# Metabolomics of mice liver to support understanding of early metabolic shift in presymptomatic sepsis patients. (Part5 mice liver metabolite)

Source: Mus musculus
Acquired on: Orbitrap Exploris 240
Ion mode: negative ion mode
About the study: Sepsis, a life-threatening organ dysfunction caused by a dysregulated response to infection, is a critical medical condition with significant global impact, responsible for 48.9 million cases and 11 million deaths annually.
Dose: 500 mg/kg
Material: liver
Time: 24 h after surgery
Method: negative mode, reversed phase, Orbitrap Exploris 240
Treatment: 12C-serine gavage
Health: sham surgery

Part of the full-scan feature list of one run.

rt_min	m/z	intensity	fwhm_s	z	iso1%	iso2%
6.36	274.859	4.5e4	22	-	-	-
6.37	165.019	2.3e5	5	1	10	-
6.37	804.899	1.2e5	3	2	76	-
6.37	869.454	1.2e5	3	1	46	-
6.37	508.191	1.1e5	2	-	-	-
6.37	505.192	1.1e5	3	-	-	-
6.37	243.890	6.1e4	13	-	-	-
6.37	427.176	5.9e4	3	-	-	-
6.37	123.902	5.8e4	15	-	-	-
6.37	394.198	5.7e4	3	-	-	-
6.38	327.135	3.1e5	3	-	-	-
6.38	408.063	2.0e5	3	-	-	-
6.38	317.126	1.5e5	3	-	-	-
6.38	398.034	1.5e5	3	-	-	-
6.38	845.441	8.8e4	3	2	85	-
6.38	259.130	8.7e4	4	-	-	-
6.38	92.920	8.5e4	56	-	-	-
6.38	163.929	7.4e4	58	-	-	-
6.38	159.916	6.6e4	31	-	-	-
6.38	485.223	6.1e4	4	-	-	-
6.38	260.104	5.6e4	3	-	-	-
6.39	364.188	2.8e5	3	1	18	-
6.39	331.141	1.7e5	3	-	-	-
6.39	630.289	1.6e5	3	1	33	-
6.39	771.962	1.4e5	3	2	69	-
6.39	808.477	1.3e5	3	2	88	-
6.39	192.993	1.2e5	70	-	-	-
6.39	401.204	1.0e5	3	-	-	-
6.40	182.897	9.9e4	84	-	-	-
6.40	344.219	4.7e4	3	-	-	-
6.42	274.120	1.9e5	3	-	-	-
6.42	340.118	1.2e5	3	-	-	-
6.42	619.274	1.1e5	3	-	-	-
6.42	372.214	1.0e5	3	-	-	-
6.42	253.919	8.1e4	56	-	-	-
6.43	277.123	3.6e5	3	-	-	-
6.43	313.100	2.2e5	3	-	-	-
6.43	699.405	1.4e5	3	1	46	-
6.43	418.124	1.3e5	3	-	-	-
6.43	300.193	1.3e5	5	-	-	-
6.43	406.050	1.1e5	3	-	-	-
6.43	834.484	8.2e4	3	-	-	-
6.43	499.239	7.0e4	2	-	-	-
6.43	315.096	7.0e4	3	-	-	-
6.43	404.055	6.6e4	3	-	-	-
6.43	358.198	6.2e4	3	-	-	-
6.43	334.177	5.4e4	3	-	-	-
6.43	372.118	5.2e4	3	-	-	-
6.44	832.469	2.1e5	3	1	44	-
6.44	390.170	1.5e5	5	-	-	-
6.44	537.241	1.1e5	4	2	54	-
6.44	804.424	1.1e5	3	-	-	-
6.44	739.903	7.9e4	3	-	-	-
6.44	784.379	7.1e4	3	2	103	-
6.44	410.176	6.7e4	4	-	-	-
6.44	962.508	6.5e4	3	-	-	-
6.44	478.181	6.4e4	5	-	-	-
6.45	407.143	2.0e5	3	-	-	-
6.45	438.073	2.0e5	3	-	-	-
6.45	428.045	1.4e5	3	-	-	-
6.45	740.405	1.2e5	3	-	-	-
6.45	510.235	1.0e5	3	-	-	-
6.45	393.076	9.7e4	3	-	-	-
6.45	383.047	9.7e4	2	-	-	-
6.45	361.138	9.2e4	3	-	-	-
6.45	287.125	9.1e4	2	-	-	-
6.45	134.061	8.7e4	3	-	-	-
6.45	528.230	8.6e4	5	-	-	-
6.45	422.194	7.6e4	4	-	-	-
6.45	346.198	7.0e4	5	-	-	-
6.45	958.983	6.8e4	3	-	-	-
6.45	450.213	6.4e4	3	-	-	-
6.45	360.178	5.9e4	3	-	-	-
6.46	377.042	3.1e5	3	-	-	-
6.46	268.096	2.3e5	3	-	-	-
6.46	367.013	2.2e5	3	-	-	-
6.46	158.082	2.1e5	3	-	-	-
6.46	331.036	1.5e5	3	-	-	-
6.46	882.457	8.6e4	3	2	71	-
6.46	356.984	7.5e4	2	-	-	-
6.46	369.009	6.1e4	3	-	-	-
6.46	278.125	5.9e4	5	-	-	-
6.47	314.209	2.0e5	3	1	13	-
6.47	332.125	1.7e5	4	-	-	-
6.47	366.180	1.6e5	5	-	-	-
6.47	213.964	1.6e5	4	-	-	-
6.47	393.200	1.2e5	3	-	-	-
6.47	389.223	9.1e4	3	-	-	-
6.47	428.202	7.5e4	3	-	-	-
6.47	246.992	6.3e4	2	-	-	-
6.47	389.187	5.0e4	3	-	-	-
6.48	378.065	2.8e5	3	-	-	-
6.48	357.214	2.8e5	3	1	15	-
6.48	348.160	1.0e5	3	-	-	-
6.48	476.169	9.0e4	3	-	-	-
6.48	398.152	6.8e4	3	-	-	-
6.48	369.044	6.8e4	2	-	-	-
6.49	375.170	1.3e5	3	-	-	-
6.49	332.165	1.3e5	3	-	-	-
6.49	486.257	9.5e4	3	-	-	-
6.49	519.208	6.6e4	3	-	-	-
6.50	754.447	2.5e5	2	-	-	-
6.50	514.288	2.5e5	3	-	-	-
6.50	361.053	2.1e5	2	-	-	-
6.50	468.283	1.6e5	3	-	-	-
6.50	398.018	1.6e5	2	-	-	-
6.50	329.115	1.5e5	3	-	-	-
6.50	387.000	1.1e5	3	-	-	-
6.50	385.993	1.1e5	3	-	-	-
6.50	768.406	1.1e5	3	-	-	-
6.50	297.106	8.5e4	4	-	-	-
6.50	829.949	7.4e4	3	-	-	-
6.50	387.990	7.0e4	3	-	-	-
6.50	607.358	6.9e4	3	-	-	-
6.52	732.430	1.8e5	3	-	-	-
6.52	318.110	1.4e5	3	-	-	-
6.52	614.163	1.4e5	2	-	-	-
6.52	421.223	1.2e5	4	1	17	37
6.52	271.166	1.0e5	4	-	-	-
6.52	448.241	9.4e4	3	-	-	-
6.52	371.266	7.3e4	3	-	-	-
6.52	671.345	6.9e4	3	2	45	-
6.52	507.319	6.5e4	7	-	-	-
6.53	307.130	3.7e5	3	-	-	-
6.53	385.246	3.1e5	5	-	-	-
6.53	363.065	3.0e5	3	-	-	-
6.53	544.299	2.3e5	3	-	-	-
6.53	499.239	2.2e5	5	1	27	-
6.53	331.128	2.1e5	3	-	-	-
6.53	388.005	2.0e5	3	-	-	-
6.53	353.036	1.7e5	3	-	-	-
6.53	649.393	1.5e5	2	-	-	-
6.53	390.002	1.4e5	3	-	-	-
6.53	365.065	1.4e5	3	-	-	-
6.53	399.115	1.2e5	3	-	-	-
6.53	404.068	1.1e5	3	-	-	-
6.53	796.361	1.1e5	2	1	36	39
6.53	392.219	1.0e5	3	-	-	-
6.53	362.057	9.8e4	3	-	-	-
6.53	793.436	8.0e4	3	2	107	-
6.53	348.118	7.8e4	2	-	-	-
6.53	390.170	7.2e4	3	-	-	-
6.53	476.050	6.2e4	3	-	-	-
6.53	608.365	4.9e4	3	-	-	-
6.53	257.049	4.9e4	2	-	-	-
6.54	102.949	3.6e5	109	-	-	-
6.54	440.035	1.9e5	3	-	-	-
6.54	389.013	1.4e5	3	-	-	-
6.54	710.378	1.2e5	3	-	-	-
6.54	364.188	1.1e5	3	-	-	-
6.54	520.218	8.8e4	3	-	-	-
6.54	391.009	6.9e4	3	-	-	-
6.54	471.208	5.4e4	5	-	-	-
6.54	547.237	5.2e4	3	-	-	-
6.55	358.198	3.0e5	3	1	20	-
6.55	188.093	1.6e5	3	-	-	-
6.55	655.416	1.2e5	3	-	-	-
6.55	598.235	1.1e5	3	-	-	-
6.55	478.181	8.0e4	4	-	-	-
6.55	867.454	6.2e4	3	2	98	-
6.56	419.197	3.2e5	3	-	-	-
6.56	780.917	2.3e5	3	2	82	-
6.56	535.203	1.3e5	3	-	-	-
6.56	386.249	6.5e4	4	-	-	-
6.56	735.406	4.7e4	3	-	-	-
6.57	632.319	3.3e5	3	-	-	-
6.57	779.388	1.5e5	3	2	83	-
6.57	600.287	9.6e4	3	-	-	-
6.57	423.202	9.0e4	3	-	-	-
6.57	501.218	8.4e4	3	-	-	-
6.58	710.335	3.4e5	3	1	31	-
6.58	316.188	3.1e5	3	-	-	-
6.58	330.204	2.6e5	3	-	-	-
6.58	642.347	2.4e5	3	1	34	-
6.58	599.198	2.1e5	3	-	-	-
6.58	659.337	2.0e5	3	-	-	-
6.58	546.331	1.3e5	2	-	-	-
6.58	334.178	1.2e5	5	1	23	-
6.58	655.325	1.2e5	3	-	-	-
6.58	514.301	1.1e5	3	-	-	-
6.58	548.201	1.1e5	2	-	-	-
6.58	472.278	1.0e5	3	-	-	-
6.58	874.426	9.6e4	3	-	-	-
6.58	472.058	8.9e4	5	-	-	-
6.58	596.341	7.0e4	3	-	-	-
6.59	931.454	2.7e5	3	1	49	-
6.59	571.314	1.9e5	3	-	-	-
6.59	470.310	1.4e5	3	-	-	-
6.59	431.215	1.2e5	3	-	-	-
6.59	112.988	8.7e4	5	-	-	-
6.59	489.027	8.1e4	3	-	-	-
6.59	458.262	6.8e4	3	-	-	-
6.60	311.159	2.8e5	3	-	-	-
6.60	368.036	2.6e5	3	-	-	-
6.60	333.068	2.1e5	3	1	8	28
6.60	372.099	2.0e5	3	-	-	-
6.60	414.186	1.9e5	3	-	-	-
6.60	342.088	1.8e5	3	-	-	-
6.60	384.099	1.7e5	3	-	-	-
6.60	370.033	1.6e5	3	-	-	-
